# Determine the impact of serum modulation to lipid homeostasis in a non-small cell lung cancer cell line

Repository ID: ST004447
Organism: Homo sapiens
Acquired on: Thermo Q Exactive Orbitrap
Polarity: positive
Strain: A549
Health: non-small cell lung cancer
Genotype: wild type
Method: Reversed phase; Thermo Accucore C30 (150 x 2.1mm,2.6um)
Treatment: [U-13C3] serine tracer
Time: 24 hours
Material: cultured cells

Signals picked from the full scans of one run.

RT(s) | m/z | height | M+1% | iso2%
6 | 239.105 | 9.1e5 | - | -
74 | 573.250 | 2.6e6 | 26 | 5
74 | 589.225 | 8.5e5 | 24 | -
100 | 816.422 | 1.0e6 | - | -
100 | 641.320 | 8.8e5 | - | -
102 | 320.170 | 6.8e6 | 17 | 1
126 | 573.251 | 6.9e6 | 24 | 4
127 | 325.125 | 3.7e6 | 15 | -
129 | 397.146 | 1.1e6 | - | -
131 | 280.092 | 4.3e6 | 8 | -
131 | 204.123 | 2.8e6 | 10 | -
131 | 232.154 | 2.0e6 | 11 | -
131 | 218.138 | 1.5e6 | - | -
131 | 246.170 | 1.4e6 | - | -
131 | 295.115 | 1.2e6 | 13 | -
131 | 279.120 | 8.8e5 | - | -
131 | 258.110 | 1.5e7 | 9 | -
131 | 323.146 | 1.3e6 | 14 | -
131 | 274.164 | 1.1e6 | 12 | -
131 | 290.159 | 9.1e5 | 12 | -
135 | 325.162 | 1.2e6 | - | -
135 | 337.162 | 9.7e5 | 14 | -
135 | 353.156 | 9.7e5 | 14 | -
135 | 589.225 | 3.0e6 | - | -
135 | 334.185 | 1.2e6 | - | -
135 | 311.146 | 1.1e6 | - | -
135 | 367.172 | 1.0e6 | 15 | -
137 | 318.191 | 1.9e6 | 15 | -
137 | 369.188 | 9.0e5 | 13 | -
138 | 341.157 | 1.0e6 | 13 | -
138 | 381.188 | 1.1e6 | - | -
139 | 376.233 | 9.0e5 | - | -
141 | 339.120 | 8.6e5 | - | -
142 | 346.222 | 8.4e5 | - | -
143 | 357.130 | 9.6e5 | - | -
143 | 336.201 | 1.0e6 | - | -
143 | 341.099 | 8.5e5 | - | -
149 | 378.212 | 2.0e6 | - | -
149 | 399.141 | 1.2e6 | - | -
149 | 362.217 | 2.1e6 | - | -
163 | 274.274 | 2.1e6 | 16 | -
179 | 304.300 | 4.4e6 | 23 | 2
212 | 267.172 | 8.4e5 | 13 | -
243 | 332.331 | 2.7e6 | 25 | -
284 | 487.355 | 1.2e6 | 25 | 4
287 | 315.174 | 1.4e6 | - | -
358 | 497.343 | 2.1e6 | - | -
362 | 496.340 | 7.7e6 | - | -
390 | 522.355 | 2.5e6 | 29 | -
461 | 515.387 | 2.2e6 | 27 | 4
574 | 524.371 | 1.3e7 | 30 | 5
688 | 543.418 | 1.9e6 | 31 | -
706 | 284.294 | 8.7e5 | 19 | -
774 | 392.286 | 1.4e7 | - | -
774 | 798.587 | 1.2e7 | - | -
774 | 429.239 | 4.9e6 | 27 | 3
774 | 437.344 | 2.7e6 | - | -
774 | 800.593 | 1.6e6 | 18 | 3
775 | 209.080 | 2.0e6 | 12 | -
775 | 819.516 | 2.2e6 | 56 | -
776 | 391.284 | 5.4e7 | - | -
776 | 413.265 | 1.8e7 | 27 | 3
776 | 803.542 | 1.4e7 | 51 | 13
776 | 799.590 | 6.3e6 | - | -
777 | 436.341 | 9.2e6 | - | -
777 | 393.289 | 2.0e6 | 8 | -
825 | 702.213 | 1.0e6 | - | -
835 | 573.251 | 3.6e6 | 23 | 4
835 | 589.225 | 9.8e5 | 24 | -
835 | 368.425 | 9.3e5 | - | -
857 | 326.341 | 1.6e6 | 20 | 2
860 | 298.310 | 1.3e6 | 20 | -
861 | 312.326 | 2.1e7 | 22 | 2
890 | 776.296 | 8.7e5 | 28 | 6
890 | 776.232 | 1.2e6 | 67 | -
891 | 326.341 | 1.6e6 | 22 | 3
892 | 774.281 | 1.9e6 | 25 | -
896 | 728.522 | 2.0e6 | 41 | 14
904 | 884.544 | 4.4e6 | 48 | 12
910 | 338.341 | 1.1e7 | 24 | -
917 | 360.323 | 1.6e6 | - | -
922 | 340.356 | 2.4e6 | 22 | 2
941 | 696.475 | 1.0e6 | 41 | 8
945 | 850.251 | 1.6e6 | 70 | 59
947 | 679.448 | 1.5e6 | 41 | 10
950 | 752.522 | 9.0e5 | 37 | 8
959 | 680.522 | 6.1e6 | 39 | 7
966 | 780.539 | 1.3e6 | 39 | 8
968 | 706.538 | 4.1e6 | 38 | 8
970 | 712.527 | 9.6e5 | 40 | -
970 | 469.365 | 1.6e6 | 31 | 4
971 | 429.372 | 4.2e6 | 33 | 4
973 | 778.538 | 2.5e6 | 43 | -
975 | 838.559 | 1.6e6 | 51 | 13
975 | 791.307 | 1.5e6 | 27 | 11
975 | 697.524 | 1.3e6 | 36 | 15
976 | 675.543 | 1.5e7 | 43 | 16
977 | 728.522 | 1.1e6 | 39 | 20
980 | 678.506 | 1.7e7 | - | -
980 | 700.488 | 9.4e5 | 41 | -
982 | 679.509 | 7.2e6 | 19 | 3
985 | 804.553 | 4.6e6 | 45 | 18
986 | 703.565 | 3.5e6 | 17 | -
987 | 723.540 | 2.6e6 | 43 | 13
988 | 701.559 | 2.6e7 | 46 | -
988 | 710.614 | 9.6e6 | 42 | 8
988 | 854.568 | 4.4e6 | 49 | 16
988 | 732.596 | 9.1e5 | 44 | 12
989 | 924.269 | 2.3e6 | 75 | 63
990 | 726.503 | 1.8e6 | 44 | -
990 | 704.522 | 3.0e7 | 43 | 10
995 | 754.537 | 1.0e7 | 46 | 10
997 | 531.407 | 1.4e6 | - | -
1003 | 830.569 | 5.3e6 | 49 | 14
1004 | 677.558 | 1.4e6 | 45 | 35
1005 | 752.519 | 2.0e6 | - | -
1005 | 730.537 | 3.5e7 | 45 | 12
1005 | 573.250 | 3.8e6 | 23 | -
1005 | 855.652 | 2.5e6 | 41 | 12
1005 | 589.224 | 1.4e6 | 22 | -
1005 | 325.125 | 1.3e6 | 15 | -
1006 | 753.522 | 8.7e5 | - | -
1011 | 856.584 | 8.4e6 | 54 | 14
1012 | 689.559 | 1.5e7 | 44 | 12
1012 | 711.540 | 1.2e6 | 39 | 13
1013 | 738.506 | 1.6e6 | 44 | -
1016 | 692.522 | 1.1e7 | 41 | 8
1016 | 902.574 | 9.6e5 | 51 | 18
1019 | 818.568 | 9.1e5 | 55 | -
1020 | 537.165 | 1.2e6 | - | -
1021 | 780.553 | 5.4e7 | 50 | -
1021 | 802.535 | 3.3e6 | 44 | 9
1022 | 536.165 | 3.2e6 | - | -
1024 | 718.537 | 1.8e7 | 44 | 9
1025 | 693.599 | 2.4e6 | 40 | 11
1025 | 715.581 | 1.1e6 | 42 | -
1026 | 998.288 | 2.4e6 | 91 | 78
1028 | 768.553 | 5.8e6 | 43 | -
1028 | 664.527 | 4.2e6 | 33 | 8
1028 | 882.600 | 1.0e6 | 57 | 21
1031 | 723.569 | 1.4e7 | 41 | 9
1031 | 1194.816 | 1.3e6 | 84 | 37
1031 | 809.572 | 4.5e6 | 22 | 4
1031 | 738.506 | 3.3e6 | 44 | -
1032 | 740.518 | 1.5e6 | - | -
1034 | 794.568 | 7.0e6 | 47 | 11
1034 | 690.542 | 2.0e6 | - | -
1034 | 734.568 | 9.3e5 | 42 | -
1036 | 764.522 | 5.4e6 | 49 | -
1038 | 696.495 | 1.1e6 | - | -
1039 | 778.534 | 1.4e6 | 44 | -
1039 | 740.557 | 1.2e6 | 44 | 14
1040 | 756.552 | 2.6e7 | 47 | 10
1040 | 744.553 | 1.7e7 | 46 | 9
1040 | 752.519 | 1.7e6 | 38 | -
1040 | 681.521 | 1.6e6 | 41 | 10
1040 | 828.549 | 3.2e6 | 50 | -
1043 | 806.567 | 8.6e7 | 51 | -
1043 | 725.554 | 2.5e7 | 46 | 30
1043 | 770.567 | 6.4e6 | 43 | 13
1043 | 776.578 | 1.3e6 | 49 | -
1043 | 703.574 | 3.9e8 | 46 | 31
1043 | 741.528 | 1.7e6 | 50 | 34
1045 | 834.588 | 6.1e6 | 20 | 6
1047 | 706.537 | 3.5e8 | 43 | 11
1047 | 832.583 | 4.2e7 | 57 | -
1047 | 728.518 | 1.5e7 | 40 | -
1047 | 744.491 | 1.7e6 | 49 | -
1047 | 854.564 | 1.5e6 | 47 | -
1048 | 858.598 | 4.1e6 | 55 | 17
1049 | 757.572 | 1.4e6 | - | -
1050 | 764.556 | 7.2e6 | 47 | -
1051 | 543.546 | 8.4e6 | 35 | 6
1051 | 525.536 | 6.3e6 | 33 | 7
1051 | 790.571 | 2.4e6 | 47 | -
1051 | 565.528 | 1.3e6 | 41 | 10
1052 | 770.507 | 2.7e6 | 42 | 10
1053 | 732.553 | 7.4e8 | 46 | 11
1053 | 754.533 | 2.7e7 | 46 | 5
1053 | 738.643 | 6.1e6 | 44 | 12
1054 | 743.542 | 1.3e6 | 110 | -
1055 | 764.520 | 7.3e6 | 54 | 27
1056 | 752.556 | 9.1e5 | - | -
1056 | 729.590 | 6.0e6 | 46 | 11
1056 | 768.551 | 1.2e6 | 79 | -
1056 | 678.542 | 1.0e6 | 42 | -
1056 | 884.614 | 8.9e5 | 63 | -
1057 | 782.567 | 4.1e8 | 49 | -
1057 | 785.576 | 9.3e6 | 14 | -
1057 | 1072.305 | 1.9e6 | - | -
1058 | 804.549 | 1.1e7 | 47 | -
1058 | 790.535 | 4.9e6 | 51 | 28
1058 | 1073.305 | 2.1e6 | 85 | 57
1058 | 700.571 | 1.5e6 | 46 | 43
1058 | 820.522 | 1.3e6 | - | -
1059 | 782.062 | 1.2e6 | 17 | -
1059 | 796.260 | 8.7e5 | - | -
1059 | 774.279 | 2.3e6 | 25 | -
1060 | 791.304 | 3.6e6 | 31 | -
1060 | 812.595 | 8.8e5 | - | -
1061 | 766.572 | 6.9e6 | 45 | 13
1061 | 808.583 | 2.4e8 | 51 | 14
1061 | 722.511 | 2.7e7 | 41 | 12
1061 | 830.564 | 6.6e6 | 47 | -
1061 | 744.492 | 1.2e6 | 66 | 15
1064 | 690.505 | 6.2e6 | 45 | 31
1064 | 792.588 | 4.2e6 | 53 | 16
1064 | 748.526 | 5.9e6 | 53 | 19
1065 | 780.550 | 1.2e7 | 45 | -
1065 | 796.522 | 1.2e6 | 50 | -
1065 | 757.055 | 9.0e5 | - | -
1065 | 758.568 | 4.1e8 | 48 | 13
1067 | 716.522 | 1.6e7 | 43 | 20
1067 | 727.572 | 2.3e6 | 47 | -
1068 | 740.521 | 3.3e7 | 46 | 43
1068 | 599.502 | 2.4e6 | 42 | 8
1068 | 762.501 | 1.4e6 | 55 | 36
1068 | 575.502 | 1.2e6 | 51 | -
1068 | 705.589 | 7.3e7 | 49 | 50
1068 | 610.183 | 3.2e7 | 57 | 35
1068 | 710.510 | 1.9e6 | 48 | 14
1068 | 754.573 | 1.0e6 | 52 | 16
1069 | 904.589 | 1.2e7 | 49 | 14
1069 | 887.562 | 1.3e6 | 50 | 19
1070 | 766.553 | 3.2e6 | 51 | -
1070 | 627.533 | 2.8e6 | 45 | 9
1070 | 909.545 | 8.8e5 | 64 | -
1071 | 787.592 | 3.1e6 | - | -
1071 | 577.518 | 2.4e6 | 41 | 8
1071 | 729.576 | 8.8e5 | - | -
1072 | 766.537 | 5.7e7 | 52 | 35
1072 | 625.518 | 3.1e6 | 45 | -
1072 | 788.517 | 2.9e6 | 48 | 29
1072 | 770.549 | 1.2e6 | 20 | -
1072 | 780.587 | 1.1e6 | 52 | -
1073 | 790.572 | 7.3e6 | 49 | -
1074 | 704.558 | 1.0e6 | - | -
1075 | 668.617 | 1.1e6 | 42 | -
1076 | 816.588 | 2.5e6 | 50 | -
1076 | 820.583 | 1.9e6 | 53 | -
1077 | 856.581 | 1.6e6 | 51 | 16
1077 | 717.590 | 6.5e6 | 42 | 27
1077 | 765.536 | 1.5e6 | - | -
1077 | 793.556 | 1.4e6 | - | -
1077 | 719.531 | 1.0e6 | - | -
1078 | 720.553 | 6.9e7 | 44 | 10
1078 | 834.599 | 4.3e7 | 54 | 16
1078 | 815.552 | 3.5e6 | 40 | 13
1078 | 736.526 | 1.0e6 | 54 | -
1079 | 742.537 | 1.7e7 | 43 | 18
1079 | 812.541 | 9.9e5 | 81 | 37
1079 | 636.495 | 9.4e5 | 41 | -
1079 | 601.518 | 8.8e5 | 37 | -
1080 | 690.542 | 1.2e7 | 39 | 7
1080 | 338.341 | 2.8e6 | 24 | -
1080 | 764.518 | 1.0e6 | 35 | -
1080 | 677.333 | 8.0e6 | 26 | 4
1080 | 861.618 | 5.5e6 | 31 | 6
1080 | 682.289 | 9.5e5 | - | -
1081 | 660.307 | 1.1e7 | 28 | 4
1081 | 1336.633 | 4.0e6 | 65 | 19
1081 | 1319.606 | 1.6e6 | 60 | -
1082 | 784.583 | 1.5e8 | 49 | 13
1082 | 860.615 | 1.2e7 | - | -
1082 | 771.512 | 1.6e6 | - | -
1083 | 746.569 | 2.1e8 | 46 | 11
1083 | 748.527 | 2.7e7 | 47 | 14
1083 | 369.351 | 2.3e6 | 27 | -
1084 | 770.508 | 2.9e6 | - | -
1085 | 772.584 | 8.9e7 | 51 | 12
1085 | 751.599 | 3.1e7 | 44 | 10
1085 | 716.558 | 1.9e7 | 42 | 7
1085 | 818.604 | 3.8e6 | 58 | -
1085 | 1146.324 | 2.4e6 | 101 | 99
1087 | 774.542 | 6.3e6 | 50 | 16
1088 | 766.573 | 6.3e7 | 49 | -
1088 | 794.565 | 3.2e6 | 47 | -
1088 | 788.555 | 2.1e6 | 42 | -
1088 | 327.077 | 1.7e6 | - | -
1088 | 663.453 | 1.4e8 | 46 | 11
1088 | 680.479 | 1.2e8 | 47 | 12
1088 | 796.584 | 1.6e7 | 45 | -
1088 | 1342.925 | 1.4e7 | 92 | 38
1088 | 793.592 | 1.4e7 | - | -
1088 | 708.511 | 9.4e6 | 44 | 11
1088 | 607.390 | 5.7e6 | 43 | 9
1088 | 822.599 | 5.2e6 | 51 | 14
1088 | 723.510 | 3.5e6 | 37 | 8
1088 | 764.573 | 1.7e6 | 56 | -
1088 | 551.328 | 1.4e6 | 36 | 10
1088 | 791.552 | 9.8e5 | - | -
1088 | 701.409 | 9.2e5 | 49 | -
1088 | 982.615 | 9.1e5 | 62 | -
1088 | 495.265 | 8.9e5 | 25 | -
1089 | 685.434 | 5.2e6 | 43 | 10
1089 | 239.105 | 2.2e6 | - | -
1089 | 818.567 | 1.1e6 | 63 | 20
1089 | 835.621 | 1.0e6 | - | -
1090 | 792.589 | 2.7e7 | - | -
1090 | 736.527 | 1.6e6 | 36 | -
1090 | 906.606 | 1.1e6 | 54 | 17
1091 | 766.540 | 2.4e7 | 57 | 110
1091 | 704.522 | 3.2e6 | 45 | -
1091 | 625.518 | 1.7e6 | 43 | -
1091 | 788.519 | 1.3e6 | 49 | 76
1091 | 692.558 | 1.5e7 | 42 | 8
1091 | 814.570 | 1.0e6 | 52 | -
1092 | 709.553 | 5.2e6 | 41 | 7
1092 | 832.582 | 2.1e6 | 50 | -
1093 | 730.537 | 7.2e6 | 43 | -
1094 | 674.511 | 4.9e6 | 38 | 11
1094 | 891.299 | 9.5e5 | 41 | -
1095 | 768.491 | 8.6e5 | 48 | -
1095 | 494.565 | 1.9e6 | 40 | 7
1096 | 746.510 | 9.9e6 | 42 | 9
1096 | 754.537 | 3.9e6 | 52 | -
1097 | 724.527 | 2.2e8 | 46 | 15
1097 | 583.508 | 5.2e6 | 41 | 8
1097 | 810.599 | 7.9e7 | 51 | 13
1097 | 742.574 | 1.3e7 | 47 | -
1097 | 799.602 | 4.4e6 | 24 | -
1099 | 750.542 | 6.3e7 | 50 | 18
1099 | 768.588 | 7.0e7 | 48 | 12
1099 | 785.603 | 1.7e6 | - | -
1099 | 609.523 | 1.2e6 | 49 | 15
1099 | 596.565 | 1.1e6 | 42 | 9
1099 | 719.605 | 9.2e5 | 55 | -
1100 | 772.524 | 3.0e6 | 49 | 15
1100 | 816.585 | 1.0e6 | 49 | -
1100 | 794.604 | 4.7e7 | 51 | 12
1100 | 836.614 | 3.9e7 | 48 | 11
1100 | 798.599 | 9.1e6 | - | -
1100 | 790.571 | 1.5e6 | 49 | -
1101 | 718.574 | 4.0e7 | 41 | 9
1101 | 834.599 | 3.6e7 | 53 | -
1101 | 820.620 | 2.4e6 | 52 | 16
1101 | 780.587 | 1.9e6 | 49 | -
1102 | 756.552 | 6.7e6 | 44 | -
1102 | 776.557 | 8.7e5 | 56 | 22
1103 | 684.202 | 4.8e7 | 66 | 46
1103 | 734.569 | 4.2e8 | 46 | 12
1103 | 744.590 | 1.4e7 | 43 | 10
1103 | 550.627 | 3.9e6 | 43 | 9
1104 | 731.606 | 1.6e7 | 47 | 24
1104 | 538.518 | 2.9e6 | 40 | -
1104 | 520.508 | 1.8e6 | 46 | -
1104 | 759.071 | 9.5e5 | - | -
1104 | 540.525 | 9.2e5 | 27 | -
1104 | 766.674 | 2.0e6 | 42 | -
1105 | 783.569 | 1.2e7 | - | -
1105 | 704.557 | 2.0e6 | 52 | -
1105 | 771.605 | 1.4e6 | - | -
1106 | 726.544 | 6.3e6 | 45 | 21
1106 | 700.527 | 4.4e6 | 40 | 11
1106 | 771.573 | 2.8e6 | 116 | -
1106 | 752.559 | 1.2e6 | - | -
1106 | 220.838 | 1.1e6 | - | -
1106 | 1162.856 | 9.5e5 | - | -
1107 | 760.585 | 1.8e9 | 47 | 13
1107 | 782.565 | 2.7e7 | - | -
1107 | 1151.363 | 2.1e6 | 142 | -
1108 | 803.629 | 1.3e7 | 50 | 14
1108 | 1164.873 | 1.7e6 | 43 | -
1109 | 553.567 | 2.4e6 | 35 | 10
1109 | 752.561 | 1.2e6 | 69 | -
1109 | 571.578 | 4.3e6 | 33 | 9
1109 | 730.573 | 2.5e6 | 41 | -
1110 | 786.599 | 5.4e8 | 51 | 14
1110 | 798.539 | 2.6e6 | 54 | 21
1110 | 1164.371 | 1.5e6 | 88 | 26
1110 | 825.618 | 1.1e6 | - | -
1110 | 1220.342 | 1.2e6 | 114 | -
1110 | 824.553 | 1.0e6 | 58 | -
1111 | 792.551 | 5.8e6 | 59 | -
1111 | 785.083 | 1.7e6 | - | -
1112 | 808.581 | 1.3e7 | 44 | -
1112 | 824.615 | 1.8e6 | - | -
1112 | 738.542 | 3.3e6 | 50 | 14
1113 | 520.435 | 1.0e6 | 43 | -
1113 | 801.327 | 1.2e6 | 37 | -
1114 | 760.304 | 7.3e7 | 28 | 4
1114 | 777.327 | 5.1e7 | 30 | 5
1114 | 820.357 | 5.4e6 | 34 | 7
1114 | 782.283 | 1.9e6 | 35 | -
1114 | 692.521 | 1.1e6 | 54 | -
1114 | 805.357 | 1.1e6 | 36 | -
1116 | 718.538 | 5.4e7 | 46 | 35
1116 | 862.631 | 5.7e6 | 53 | 15
1116 | 577.518 | 5.1e6 | 36 | 7
1116 | 832.581 | 4.2e6 | 43 | -
1116 | 740.520 | 1.8e6 | 49 | 35
1116 | 776.558 | 1.8e6 | 49 | 15
1117 | 810.599 | 1.8e8 | 51 | -
1118 | 750.543 | 1.4e7 | 41 | 11
1118 | 744.554 | 1.1e8 | 47 | 24
1118 | 836.615 | 3.1e7 | 53 | 15
1118 | 726.543 | 8.0e6 | 42 | 12
1118 | 603.534 | 7.3e6 | 37 | 7
1118 | 774.316 | 3.2e6 | - | -
1118 | 706.574 | 3.2e6 | 42 | 11
